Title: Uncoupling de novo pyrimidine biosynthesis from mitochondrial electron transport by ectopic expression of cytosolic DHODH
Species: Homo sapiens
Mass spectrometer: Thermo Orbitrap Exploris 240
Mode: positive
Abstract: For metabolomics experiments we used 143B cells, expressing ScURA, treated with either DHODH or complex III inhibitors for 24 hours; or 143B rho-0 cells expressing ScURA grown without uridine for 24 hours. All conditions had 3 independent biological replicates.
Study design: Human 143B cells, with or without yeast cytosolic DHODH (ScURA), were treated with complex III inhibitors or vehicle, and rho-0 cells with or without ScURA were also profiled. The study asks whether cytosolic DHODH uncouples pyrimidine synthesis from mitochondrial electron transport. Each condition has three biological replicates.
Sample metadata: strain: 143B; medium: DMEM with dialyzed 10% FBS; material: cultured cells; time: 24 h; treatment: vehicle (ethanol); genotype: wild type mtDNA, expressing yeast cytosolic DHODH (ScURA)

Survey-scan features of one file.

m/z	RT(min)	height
684.715	14.80	8.8e4
740.708	14.80	6.9e4
494.768	14.81	4.6e5
328.866	14.81	3.2e5
534.761	14.81	2.5e5
596.787	14.81	2.4e5
702.752	14.81	1.7e5
430.794	14.81	1.5e5
618.769	14.81	1.4e5
640.751	14.81	1.2e5
616.706	14.81	1.1e5
662.733	14.81	9.9e4
536.759	14.81	6.2e4
388.804	14.83	9.7e5
428.797	14.83	6.6e5
258.891	14.83	5.8e5
284.876	14.83	2.9e5
534.787	14.83	2.3e5
145.931	14.83	2.1e5
240.886	14.83	2.0e5
556.769	14.83	1.7e5
680.769	14.83	1.5e5
243.981	14.83	1.4e5
160.896	14.83	1.0e5
594.725	14.83	9.3e4
122.946	14.83	8.9e4
572.743	14.83	8.6e4
802.708	14.83	8.6e4
452.802	14.83	7.5e4
786.734	14.83	7.3e4
138.919	14.83	7.2e4
366.822	14.84	6.1e5
80.954	14.84	5.5e5
450.804	14.84	3.1e5
444.771	14.84	2.9e5
472.786	14.84	2.7e5
512.805	14.84	2.4e5
144.931	14.84	2.2e5
612.761	14.84	1.9e5
656.725	14.84	9.7e4
144.932	14.84	8.5e4
512.740	14.84	7.6e4
244.884	14.84	6.2e4
233.079	14.84	6.1e4
296.847	14.86	3.0e5
574.805	14.86	2.4e5
510.742	14.86	2.3e5
344.840	14.86	1.9e5
428.822	14.86	1.7e5
368.820	14.86	1.7e5
528.779	14.86	1.6e5
718.726	14.86	1.1e5
358.821	14.86	1.0e5
446.769	14.86	8.9e4
268.870	14.86	7.4e4
566.735	14.86	6.7e4
672.699	14.86	6.6e4
588.717	14.86	6.2e4
298.814	14.88	9.2e5
96.928	14.88	7.6e5
338.806	14.88	6.2e5
404.778	14.88	4.1e5
382.796	14.88	3.6e5
218.866	14.88	2.8e5
466.778	14.88	2.0e5
340.804	14.88	1.8e5
420.752	14.88	1.5e5
590.779	14.88	1.5e5
164.898	14.88	1.2e5
550.735	14.88	1.1e5
634.743	14.88	1.0e5
406.776	14.88	1.0e5
360.814	14.88	9.4e4
180.872	14.88	8.2e4
650.717	14.88	7.0e4
300.812	14.89	2.6e5
232.842	14.89	1.6e5
488.760	14.89	1.6e5
354.780	14.89	1.4e5
444.796	14.89	1.4e5
550.761	14.89	1.2e5
160.897	14.89	1.2e5
384.794	14.89	1.1e5
334.803	14.89	8.9e4
260.858	14.89	8.7e4
734.699	14.89	7.3e4
610.699	14.89	7.0e4
544.753	14.89	6.7e4
286.836	14.89	6.3e4
780.726	14.89	6.1e4
236.909	14.91	7.2e5
526.716	14.91	1.4e5
314.788	14.91	1.4e5
203.223	14.91	1.4e5
628.735	14.91	1.1e5
460.744	14.91	1.1e5
398.770	14.91	1.1e5
696.743	14.91	1.1e5
290.839	14.91	1.0e5
606.753	14.91	9.8e4
504.734	14.91	8.0e4
238.907	14.91	7.2e4
356.778	14.91	6.0e4
250.051	14.92	8.1e5
312.821	14.92	1.4e5
482.752	14.92	7.6e4
274.865	14.94	3.4e5
214.927	14.94	1.9e5
277.095	14.94	1.4e5
232.040	14.94	1.0e5
712.718	14.94	8.4e4
252.883	14.95	2.7e5
332.162	14.97	2.6e5
171.113	14.98	1.1e6
396.849	15.06	7.7e5
380.875	15.06	6.5e5
334.874	15.06	5.1e5
462.821	15.06	4.3e5
446.846	15.06	4.2e5
208.939	15.06	3.0e5
418.857	15.06	2.8e5
440.838	15.06	2.7e5
502.839	15.06	2.0e5
292.882	15.06	1.8e5
252.928	15.06	1.7e5
480.857	15.06	1.5e5
542.857	15.06	1.5e5
586.821	15.06	1.3e5
518.787	15.06	1.2e5
608.803	15.06	1.0e5
648.822	15.06	9.8e4
330.877	15.06	9.5e4
564.839	15.06	8.9e4
624.777	15.06	8.3e4
358.854	15.06	7.5e4
291.888	15.06	6.4e4
646.759	15.06	6.2e4
584.759	15.13	9.9e4
686.778	15.13	7.7e4
171.113	15.14	1.1e6
524.821	15.19	1.2e5
502.813	15.20	1.8e5
670.804	15.20	1.0e5
630.785	15.20	6.4e4
592.829	15.22	7.6e4
318.900	15.24	3.0e5
424.865	15.24	2.5e5
568.785	15.24	1.2e5
358.893	15.24	8.9e4
446.847	15.25	3.1e5
632.848	15.25	6.9e4
158.165	15.27	1.0e5
552.811	15.28	1.3e5
314.903	15.28	7.0e4
380.875	15.30	4.1e5
486.839	15.30	1.8e5
530.829	15.30	8.9e4
654.830	15.30	7.2e4
340.882	15.31	7.7e5
402.883	15.31	2.4e5
486.865	15.31	1.4e5
570.847	15.31	1.0e5
296.918	15.31	9.9e4
508.847	15.31	9.9e4
644.793	15.33	6.1e4
622.811	15.35	7.6e4
516.846	15.36	1.2e5
560.810	15.36	9.6e4
494.864	15.36	8.1e4
706.793	15.36	7.2e4
700.785	15.36	6.7e4
454.846	15.38	1.3e5
538.828	15.38	1.2e5
684.811	15.38	9.9e4
666.775	15.38	6.5e4
392.845	15.39	1.9e5
476.828	15.39	9.1e4
304.892	15.39	9.1e4
432.838	15.39	7.7e4
326.874	15.41	3.8e5
432.864	15.43	1.0e5
578.847	15.43	7.0e4
448.812	15.43	6.7e4
410.882	15.43	6.1e4
264.899	15.44	9.5e5
370.863	15.44	2.0e5
75.100	15.44	1.9e5
343.647	15.44	7.3e4
590.792	15.44	7.2e4
286.881	15.46	5.8e5
386.837	15.47	1.1e5
408.819	15.47	1.1e5
630.810	15.47	6.4e4
554.802	15.49	8.3e4
343.145	15.51	2.0e5
532.820	15.51	7.5e4
492.802	15.51	6.7e4
282.910	15.51	6.3e4
348.882	15.52	1.8e5
576.785	15.52	6.4e4
